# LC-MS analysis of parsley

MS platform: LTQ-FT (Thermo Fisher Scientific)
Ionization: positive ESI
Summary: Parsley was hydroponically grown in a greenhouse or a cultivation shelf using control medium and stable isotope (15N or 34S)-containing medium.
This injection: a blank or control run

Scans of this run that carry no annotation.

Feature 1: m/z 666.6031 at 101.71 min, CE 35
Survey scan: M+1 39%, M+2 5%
389.3306 36
399.3289 22
401.1309 22
407.1859 47
415.2849 43
417.5145 41
511.7253 29
555.8391 17
611.5263 27
612.2221 41
613.4028 22
623.6072 81
625.3386 26
626.5512 31
628.8069 47
632.8649 39
639.7484 23
640.7917 21
644.3085 19
649.8438 100
650.5054 86
651.9600 23

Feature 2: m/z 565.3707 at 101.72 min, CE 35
237.1990 6
253.0771 100
254.2242 11
281.3427 80
282.3120 29
309.3630 77
312.3812 6
327.3997 17
546.5094 16
547.5568 66
548.5479 19

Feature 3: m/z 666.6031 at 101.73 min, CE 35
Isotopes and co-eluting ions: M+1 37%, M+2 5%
311.3768 15
377.0103 17
465.4471 12
500.1355 12
509.8688 14
523.2435 14
543.2070 10
573.5713 12
581.5827 17
607.3231 19
609.2477 11
621.6149 23
622.2813 12
623.0239 16
625.6176 20
626.6666 14
631.4542 14
635.6957 27
637.6172 17
642.6166 45
648.8350 64
649.8347 100

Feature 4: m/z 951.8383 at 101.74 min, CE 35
309.3505 7
407.1384 6
431.2045 20
433.9876 5
447.1599 15
448.9554 6
581.4848 12
625.8782 9
682.9502 8
683.7335 8
697.4876 21
698.6879 5
701.6710 16
741.5305 5
768.6501 8
837.3830 4
887.6524 8
891.1210 9
891.9096 5
933.6187 7
935.0510 29
936.0428 100

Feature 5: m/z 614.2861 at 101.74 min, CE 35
287.1411 9
288.0518 11
302.2150 11
307.3776 55
333.1390 7
335.2185 11
358.4222 8
415.2656 9
483.0469 14
509.5185 15
544.1020 7
550.3942 8
553.3273 13
555.0135 9
567.6373 55
568.4557 49
569.6910 11
577.7132 19
578.9113 11
595.5142 100
596.2968 100
597.3167 20

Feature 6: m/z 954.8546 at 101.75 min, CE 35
432.2452 6
433.0955 8
449.0789 4
699.7314 13
702.8322 9
703.6485 7
935.6373 5
936.7300 12
937.9142 100
939.0637 13

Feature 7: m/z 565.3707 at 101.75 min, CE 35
237.0810 6
253.0896 100
254.1263 14
295.0319 5
298.6950 6
310.3562 48
313.2850 4
327.3348 31
519.1367 7
529.7324 5
546.8411 29
547.5772 62
548.6104 13

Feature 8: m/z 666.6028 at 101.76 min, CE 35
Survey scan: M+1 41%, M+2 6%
253.0830 16
287.0990 9
296.3325 12
384.4094 10
398.0235 17
414.4677 21
454.4299 19
464.7047 10
517.0325 8
519.7816 12
534.5981 13
541.3510 15
552.4337 9
554.0788 40
578.6519 9
585.7073 15
607.6816 18
610.3962 33
620.9280 47
647.9174 100
648.7749 97
649.7489 43

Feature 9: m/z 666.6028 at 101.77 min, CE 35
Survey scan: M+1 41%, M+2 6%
283.9251 23
334.1976 16
371.4007 18
384.8165 14
389.2909 23
465.2453 20
494.7906 25
506.3096 19
509.7647 26
525.0058 19
606.0500 25
609.7938 14
623.8459 20
625.4725 87
626.5729 24
632.7744 18
634.5518 17
639.6035 33
642.7457 44
648.9506 71
649.7013 100
652.2856 18

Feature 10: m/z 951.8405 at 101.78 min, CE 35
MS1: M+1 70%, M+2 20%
431.1904 30
447.0749 7
449.1341 8
669.5931 4
683.3583 6
697.4038 16
700.5889 4
701.5916 10
727.9732 5
798.1155 5
869.7618 5
891.2607 4
891.9365 5
933.0893 12
933.8794 10
935.1668 45
935.9612 100

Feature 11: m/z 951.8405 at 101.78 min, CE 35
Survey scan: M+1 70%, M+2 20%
431.1923 15
449.2020 4
697.5800 11
701.4869 10
933.7227 5
935.0684 5
935.8702 100
936.9411 11

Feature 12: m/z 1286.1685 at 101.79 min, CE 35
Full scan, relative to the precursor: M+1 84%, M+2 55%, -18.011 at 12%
495.6590 49
610.3866 31
678.0920 47
727.9923 14
730.0117 20
743.6246 28
744.6726 16
781.7781 29
860.9459 33
882.6354 16
901.7039 39
991.9338 16
1004.8851 48
1006.1299 43
1007.1492 40
1106.5447 22
1140.0867 36
1188.4061 31
1231.6907 60
1245.5503 30
1251.6833 27
1270.0078 100

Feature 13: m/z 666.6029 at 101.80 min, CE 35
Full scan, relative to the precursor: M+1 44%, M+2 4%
280.0184 16
294.8794 18
310.9593 18
368.3810 15
451.8834 15
464.5529 29
465.1534 15
478.5863 16
480.8806 19
530.9924 19
550.2272 26
604.2032 16
606.7542 29
609.9575 44
610.5949 21
620.6749 15
621.5085 23
624.3423 27
647.7345 80
648.7193 100
649.7637 71
652.4260 15

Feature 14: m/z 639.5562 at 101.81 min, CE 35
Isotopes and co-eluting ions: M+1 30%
249.2761 6
253.0728 7
254.9569 4
313.3353 6
369.2629 10
371.1602 23
387.2780 5
389.2272 52
406.0823 6
406.9077 30
425.3632 4
429.9752 6
575.3830 6
593.3234 8
611.6266 30
620.7831 33
621.4940 100
622.4093 17

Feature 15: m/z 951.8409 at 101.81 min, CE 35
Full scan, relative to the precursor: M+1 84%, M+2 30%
431.1147 17
449.1213 9
657.1887 4
683.0350 5
697.6675 17
701.5156 10
755.5222 5
892.2115 4
907.7087 4
932.8323 9
933.7346 19
934.5898 9
935.4207 32
936.0460 100

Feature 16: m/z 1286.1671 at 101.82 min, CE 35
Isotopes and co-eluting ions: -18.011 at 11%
495.6620 31
859.6112 100
917.5498 18
927.4575 23
979.7249 17
1005.6538 28
1006.7791 38
1031.9365 19
1034.4282 12
1059.7867 23
1067.0730 19
1101.9744 17
1147.4502 16
1154.7780 19
1176.5715 26
1192.4641 28
1201.3108 13
1233.4530 14
1234.4210 13
1246.9448 56
1269.9486 34
1271.2452 12

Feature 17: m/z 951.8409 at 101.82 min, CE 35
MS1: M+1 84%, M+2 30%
431.2859 13
449.1313 5
683.3746 5
697.5875 12
701.4932 10
934.7810 5
935.8746 100
936.9947 12

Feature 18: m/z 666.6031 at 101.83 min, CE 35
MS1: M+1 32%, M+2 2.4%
335.0045 19
371.0435 13
372.1387 17
381.2208 9
385.2989 17
394.8437 15
395.4471 9
448.4927 14
469.2796 16
471.6647 18
472.5043 7
491.4224 7
551.3926 7
592.5210 7
594.0541 8
604.5793 14
620.5194 30
630.8251 12
638.3749 22
647.4374 62
648.6705 100
649.7487 29

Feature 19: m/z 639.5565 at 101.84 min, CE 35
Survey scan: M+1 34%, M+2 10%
313.2635 9
369.2124 17
371.2129 26
373.2369 5
387.3077 7
388.8246 11
389.4635 22
406.8464 18
575.4179 8
593.1891 6
611.6307 31
620.7663 38
621.5167 100

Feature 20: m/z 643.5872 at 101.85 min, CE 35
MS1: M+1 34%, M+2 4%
273.2965 10
287.1985 7
312.1058 11
313.3334 12
327.3088 22
331.2371 8
371.4177 8
389.4095 9
415.4024 7
416.4709 7
433.2380 7
562.3836 10
584.0472 9
586.5795 8
587.7355 11
597.6353 12
598.5187 22
599.2471 7
600.5987 10
625.7761 63
626.6497 100
627.5700 46

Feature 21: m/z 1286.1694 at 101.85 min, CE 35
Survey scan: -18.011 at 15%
581.2002 21
583.5531 28
646.0045 46
666.5107 36
670.8529 48
917.6246 58
937.8369 42
945.5161 22
949.8594 48
1005.8495 53
1007.2887 36
1008.2394 27
1019.2358 31
1077.8456 47
1092.8738 24
1214.6033 31
1215.7583 49
1241.5482 41
1242.3264 100
1268.9651 47
1271.1349 63
1273.1499 22

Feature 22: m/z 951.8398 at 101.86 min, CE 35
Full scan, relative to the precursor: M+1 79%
431.2605 4
432.0875 5
684.1409 4
698.7162 5
702.4432 7
936.8751 100
938.1093 10

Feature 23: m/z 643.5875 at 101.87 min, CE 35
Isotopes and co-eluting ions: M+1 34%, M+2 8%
282.3102 5
287.0712 8
331.3244 9
335.4093 28
389.3647 7
391.1113 6
392.3009 4
409.8087 4
415.3817 7
433.0974 10
561.0607 6
579.4366 7
585.8738 5
596.8802 13
597.6121 9
598.4142 5
607.6411 8
613.9186 6
625.2547 100
626.5775 6

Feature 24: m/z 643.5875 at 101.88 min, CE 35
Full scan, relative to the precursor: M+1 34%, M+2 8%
204.2106 8
308.9020 8
312.8720 18
335.3630 15
353.1973 10
369.1506 8
389.1682 8
419.3020 10
434.0341 15
459.3903 11
491.8364 8
509.5819 11
556.6008 9
587.6524 11
597.9348 20
601.6060 11
615.7202 10
617.0600 9
617.7686 10
625.6755 54
626.5336 100
627.4993 59

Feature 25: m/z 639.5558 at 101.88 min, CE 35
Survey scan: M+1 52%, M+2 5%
254.9292 4
313.0515 9
369.2614 11
370.8896 9
373.4106 4
386.9742 8
389.3444 43
406.4239 4
407.0740 21
593.4037 5
603.4976 5
611.7134 29
620.8489 31
621.5618 100
622.4971 10

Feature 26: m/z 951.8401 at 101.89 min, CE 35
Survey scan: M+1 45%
431.1135 8
432.1857 7
698.7366 9
701.9010 5
702.5987 5
935.7108 5
936.8791 100
937.9365 18

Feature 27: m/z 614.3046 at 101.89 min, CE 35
282.3064 21
390.4164 5
411.5024 5
463.4248 6
509.7476 12
525.4356 5
539.8603 4
549.3098 5
550.6027 9
567.6749 29
568.5323 24
569.4096 8
571.4218 6
577.3401 5
578.6390 8
581.5911 5
595.4648 100
596.3029 61
597.3373 12

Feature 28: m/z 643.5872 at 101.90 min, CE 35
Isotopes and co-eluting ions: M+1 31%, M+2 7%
287.0095 23
308.1784 7
312.3312 18
331.3191 8
371.2601 9
374.2635 7
389.4767 13
391.4198 7
392.2545 8
409.7291 12
415.1616 8
433.0175 21
509.5930 8
585.4797 6
596.5892 19
597.4576 20
606.4570 9
611.3148 7
614.7316 6
624.5873 52
625.4292 100
626.7841 6

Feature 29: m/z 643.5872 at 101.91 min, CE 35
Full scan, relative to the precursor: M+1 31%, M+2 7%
253.0420 9
287.9323 9
313.3371 15
331.2484 14
374.4308 10
375.4592 15
389.3366 18
391.2863 13
415.3368 9
434.0516 11
451.5391 12
583.4946 13
586.6679 15
588.0535 10
597.5341 11
599.6182 25
607.0425 11
608.5091 11
613.2831 12
625.9180 68
626.6906 100
627.4907 16

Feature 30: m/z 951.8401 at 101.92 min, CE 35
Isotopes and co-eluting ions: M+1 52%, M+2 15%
431.0520 7
432.1045 10
697.7105 5
698.6974 8
702.5786 8
935.9043 9
936.9108 100
938.0567 16

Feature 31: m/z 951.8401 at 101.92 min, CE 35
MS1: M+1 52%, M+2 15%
431.0179 15
449.2104 5
683.2072 5
697.6276 11
701.5253 12
935.1829 11
935.9124 100
936.8792 25

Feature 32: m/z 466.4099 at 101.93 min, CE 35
239.1299 100
283.2040 33
284.2766 5
421.2686 95
447.4769 10

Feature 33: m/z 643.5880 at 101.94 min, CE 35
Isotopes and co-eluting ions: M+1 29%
221.1593 11
282.1287 7
283.2094 10
287.0651 17
312.3630 26
373.2952 8
389.3983 11
391.2740 7
392.2524 6
415.2880 16
432.9767 32
491.2167 6
579.4177 8
583.2014 6
596.5261 19
597.2726 36
598.1018 7
599.1246 5
606.9174 7
624.6104 42
625.4189 100
626.5359 10

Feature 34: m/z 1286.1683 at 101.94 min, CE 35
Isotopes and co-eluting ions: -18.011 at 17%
436.6948 20
519.3433 27
571.4388 47
597.9218 56
746.6291 26
748.8221 33
808.2065 30
945.0839 24
971.6602 28
977.8767 20
989.4620 24
994.1265 37
1049.8672 100
1057.8965 33
1063.0406 54
1083.6769 49
1102.9609 98
1199.1167 32
1213.7112 51
1250.6318 41
1267.9794 38
1284.5996 45

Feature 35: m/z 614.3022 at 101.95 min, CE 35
305.1119 6
333.3898 4
335.4154 10
415.3987 6
434.4622 5
463.5656 6
509.7490 7
532.4987 4
543.2817 6
550.2151 9
551.3411 6
554.7186 6
567.6083 41
568.4898 31
569.5469 7
570.3333 5
576.9810 7
577.6528 6
578.5679 5
595.6308 100
596.6226 47
597.6243 12

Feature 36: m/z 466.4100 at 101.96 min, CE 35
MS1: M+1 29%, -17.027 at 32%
239.1024 100
283.1402 14
284.2136 4
421.2529 96
447.4006 5
448.4238 10
449.1222 6

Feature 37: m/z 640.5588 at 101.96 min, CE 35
204.9832 7
282.3453 35
345.2814 7
368.8457 6
371.3572 23
372.3956 20
387.2588 13
388.4570 19
389.3217 70
390.4333 14
406.3049 13
407.0247 37
407.9592 9
430.1835 8
559.5064 14
577.3862 7
594.7484 56
611.5038 42
612.6566 17
621.5467 100
622.5811 48
623.4066 21

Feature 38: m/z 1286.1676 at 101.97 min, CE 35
742.5258 30
917.7202 16
929.8195 23
935.2209 22
956.3801 31
975.8137 31
1006.0100 31
1007.9250 61
1030.0857 19
1063.4606 72
1064.6919 36
1069.2878 26
1077.2605 18
1125.3475 54
1207.6305 46
1227.0656 100
1231.4475 22
1233.8262 57
1241.0713 80
1243.1484 47
1251.8583 83
1268.5961 79

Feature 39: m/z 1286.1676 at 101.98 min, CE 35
472.3528 40
509.5486 79
764.3888 40
770.5768 24
914.9247 16
970.2842 86
975.9965 16
982.7135 20
989.7261 19
1003.0342 16
1004.3615 19
1005.0210 32
1030.6130 49
1031.7166 46
1033.1241 34
1098.9771 58
1142.9653 58
1244.1342 100
1250.1577 25
1250.9723 49
1267.0803 32
1268.1288 96

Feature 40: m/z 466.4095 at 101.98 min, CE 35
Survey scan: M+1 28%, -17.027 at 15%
239.0833 100
283.3021 11
420.6947 10
421.3132 62
448.4364 6

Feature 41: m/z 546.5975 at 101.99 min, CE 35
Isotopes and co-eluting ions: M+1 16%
294.3044 9
296.3682 100
528.5217 6

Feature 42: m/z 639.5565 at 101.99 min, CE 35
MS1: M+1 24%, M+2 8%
282.3332 32
283.2289 6
314.1706 6
369.1841 19
371.2538 28
372.3332 9
373.3054 7
387.3560 11
389.3923 64
390.3862 16
406.8608 46
407.9760 9
429.6765 6
430.2949 10
559.1735 5
594.6637 37
595.5571 11
611.5532 32
612.4151 11
621.6519 100
622.6282 48
623.3919 16

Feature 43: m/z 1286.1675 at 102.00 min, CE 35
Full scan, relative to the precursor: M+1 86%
483.7629 100
553.6818 59
651.5579 41
722.0673 51
724.7296 34
793.0287 54
825.6428 77
952.7435 45
954.9668 33
971.7671 29
991.4025 78
993.1622 77
1009.5441 85
1032.4713 61
1113.1705 46
1127.0105 41
1156.1449 32
1228.0844 34
1238.1851 64
1247.8335 57
1268.3834 86
1270.0757 52

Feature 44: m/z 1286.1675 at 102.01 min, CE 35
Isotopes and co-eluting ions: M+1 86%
773.5621 16
918.2407 52
929.5049 26
949.9736 16
975.7394 15
1001.3328 15
1004.0953 31
1005.1372 24
1005.9956 100
1033.9858 14
1043.2332 29
1134.1262 23
1151.4543 19
1170.2777 13
1230.6438 13
1240.1230 21
1240.8887 71
1243.0109 18
1245.1675 31
1268.4663 64
1269.6345 22
1286.1616 63

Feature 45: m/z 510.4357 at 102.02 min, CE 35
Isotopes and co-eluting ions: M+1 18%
176.9845 7
180.2070 6
239.1611 5
273.2955 5
283.1981 100
286.3573 5
299.3119 5
304.3571 6
312.3751 20
452.3289 8
464.4062 22
465.3587 25
467.5462 5
474.5342 5
491.6683 15
493.4866 15
494.5577 6

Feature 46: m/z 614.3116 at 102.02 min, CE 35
265.2302 7
308.2325 8
331.2677 7
371.3029 5
443.3075 5
500.5995 6
509.2031 9
510.1030 6
520.4653 5
550.2560 5
553.7708 11
555.6028 7
558.3179 5
567.6249 25
568.4689 47
570.5342 5
577.7353 7
578.6300 6
581.6369 5
595.6021 100
596.4449 60
597.2825 14

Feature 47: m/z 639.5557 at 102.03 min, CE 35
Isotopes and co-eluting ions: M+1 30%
219.0961 5
283.2964 10
369.2106 20
370.4114 13
371.3066 43
372.3179 8
387.4207 14
389.2527 88
390.2029 19
406.2393 11
407.0532 46
407.7531 8
429.6812 15
559.5007 10
577.4382 8
594.6759 45
595.5171 13
611.5965 50
612.6179 18
621.5775 100
622.4764 66
623.3028 24

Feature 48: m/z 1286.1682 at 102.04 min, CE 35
511.5905 35
669.5150 30
747.7136 52
789.8348 36
832.0475 40
897.0071 27
958.3383 54
975.3192 42
991.0687 78
1004.8290 77
1005.8564 72
1007.9030 42
1033.5221 34
1074.0052 26
1113.7808 22
1155.7198 28
1165.7383 77
1212.3054 100
1240.9373 41
1242.7889 56
1244.0437 20
1269.1982 30

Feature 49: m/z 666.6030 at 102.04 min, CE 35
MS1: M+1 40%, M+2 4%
311.3622 18
387.2083 34
389.4260 27
399.3472 16
415.3395 22
419.4703 16
435.9661 24
565.7808 20
580.6085 15
597.8143 18
618.7096 22
621.6591 14
623.3630 52
624.0076 18
625.4650 70
626.2641 15
639.5264 18
644.0357 24
649.3545 35
650.1304 54
650.7971 100
651.7683 46

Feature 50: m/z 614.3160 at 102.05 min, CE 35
284.2986 5
315.0987 4
433.9906 5
464.3796 5
483.2109 4
525.3945 5
549.8691 16
553.3399 6
555.6441 10
557.5892 5
566.8196 5
567.6662 23
568.3732 23
569.0916 11
572.1074 6
577.4959 8
585.6388 4
595.5747 100
596.4329 75
597.4160 13

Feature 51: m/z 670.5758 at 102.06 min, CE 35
298.3521 9
340.4229 100
543.6391 14
568.7049 9
591.5877 10
611.7690 17
616.7815 10
623.6972 19
624.6400 21
625.5462 22
626.7017 8
627.7640 12
633.9521 10
641.8506 10
643.2992 9
645.3741 11
651.8868 10
652.6414 72
653.7405 50
661.8117 10
662.4573 9
664.4023 8

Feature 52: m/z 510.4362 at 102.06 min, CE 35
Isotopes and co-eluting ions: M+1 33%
189.0883 5
195.1589 6
226.9280 7
239.1464 5
258.3198 10
283.1807 100
285.2079 6
295.2753 5
297.3641 6
326.3242 6
330.9404 5
396.7869 9
407.3300 5
422.2842 6
426.3015 7
450.4706 17
463.8804 21
465.2551 41
474.6650 11
483.3318 9
491.8129 44
493.5250 16

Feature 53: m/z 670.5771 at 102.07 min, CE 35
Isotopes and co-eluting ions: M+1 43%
311.2943 14
312.8579 15
406.9605 10
416.6915 13
418.3491 14
443.6532 15
468.8577 15
567.9266 41
611.2533 24
615.0302 10
624.0652 16
624.9458 48
625.7418 50
627.7224 39
633.9146 10
635.7305 12
643.2751 9
645.0562 20
652.4265 74
653.0936 46
661.8413 100
662.4781 30

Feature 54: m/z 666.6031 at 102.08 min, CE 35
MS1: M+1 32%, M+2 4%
249.2267 9
282.2380 9
303.1904 11
389.2204 28
391.0636 9
397.4641 11
415.1914 10
421.4109 14
428.6753 15
458.4830 19
510.5834 9
552.0251 18
566.2654 13
623.5742 44
624.7130 16
625.8558 25
639.5109 19
643.4518 24
644.2026 22
649.9573 30
650.8013 100
651.8655 19

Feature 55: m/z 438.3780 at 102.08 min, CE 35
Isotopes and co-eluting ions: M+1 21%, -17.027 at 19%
239.1663 21
419.4300 5
421.1609 100

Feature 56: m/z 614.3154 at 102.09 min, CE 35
282.3105 8
286.9244 9
307.3671 44
390.4005 7
425.4675 6
453.5287 6
463.3729 7
507.5982 6
508.6966 6
509.4577 11
510.3727 7
511.3843 6
514.5422 7
550.4938 13
553.5403 7
567.6021 45
568.4088 34
577.6341 12
582.1652 6
595.6424 100
596.5350 82
597.7364 7

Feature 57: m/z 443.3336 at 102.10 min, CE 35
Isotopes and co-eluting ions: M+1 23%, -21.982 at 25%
153.0400 9
191.1414 25
261.1761 70
271.3138 9
313.2524 12
317.3614 9
331.1816 18
355.2842 9
368.7936 21
369.9264 13
379.1354 12
380.1299 12
385.3437 24
387.0363 15
396.4096 10
397.3692 22
398.2268 24
407.4550 11
411.2235 10
415.4853 9
424.4905 64
425.3713 100

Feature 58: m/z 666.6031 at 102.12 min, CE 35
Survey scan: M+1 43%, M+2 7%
217.2032 9
275.1731 9
283.2503 16
355.2953 17
400.2837 11
434.8256 10
439.1270 12
523.7825 10
543.4709 20
569.3144 13
593.5219 12
598.4924 8
611.8026 14
614.1651 8
621.5287 10
622.4821 17
623.6749 15
625.0679 15
639.4099 10
649.8925 48
650.7261 100
651.9272 12

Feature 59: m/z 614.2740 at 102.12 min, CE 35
287.1219 5
347.3945 4
353.3627 8
371.6592 5
403.1650 5
406.3518 5
422.5196 6
509.5409 5
510.7985 5
513.6726 6
532.5673 7
539.4970 5
550.2797 9
553.4791 6
555.4524 5
557.4203 6
567.8099 42
568.7401 9
578.2196 7
595.7209 100
596.6680 60
597.6274 7

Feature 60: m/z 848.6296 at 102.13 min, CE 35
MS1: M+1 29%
308.9583 27
354.4224 7
535.5672 11
547.2493 15
567.6765 35
590.6657 21
635.3335 100
653.4880 17
687.9288 7
699.4366 16
715.5930 12
802.1846 15
803.3919 15
804.2378 11
804.8707 14
806.7969 8
812.7729 10
819.9319 7
829.6263 20
830.9100 38
831.7626 8
843.1983 7

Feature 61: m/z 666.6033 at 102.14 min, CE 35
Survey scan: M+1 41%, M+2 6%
291.2008 7
296.7801 9
369.2062 7
371.3954 9
406.7474 7
465.4550 10
472.5795 7
483.7211 6
531.6139 8
579.5089 10
580.3894 10
611.5858 18
620.9330 14
621.6973 8
622.4000 6
625.5980 53
632.6490 7
639.6071 23
642.5103 8
648.9044 47
649.8054 100
650.5363 10

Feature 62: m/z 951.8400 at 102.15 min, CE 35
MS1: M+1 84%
431.1724 20
433.3532 5
449.3397 8
669.6857 5
697.6693 17
701.6533 10
910.9048 5
933.5451 10
934.6194 12
935.9734 100

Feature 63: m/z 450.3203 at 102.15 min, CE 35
127.0783 25
148.9938 37
163.1625 10
209.0167 26
255.1034 8
260.1874 10
279.0427 15
369.0299 10
387.1100 16
391.2141 9
400.7293 7
401.3870 8
403.7304 15
404.4280 12
405.1964 76
413.3940 10
414.2127 9
415.3015 7
419.2843 10
431.3839 74
432.4437 100
433.3894 9
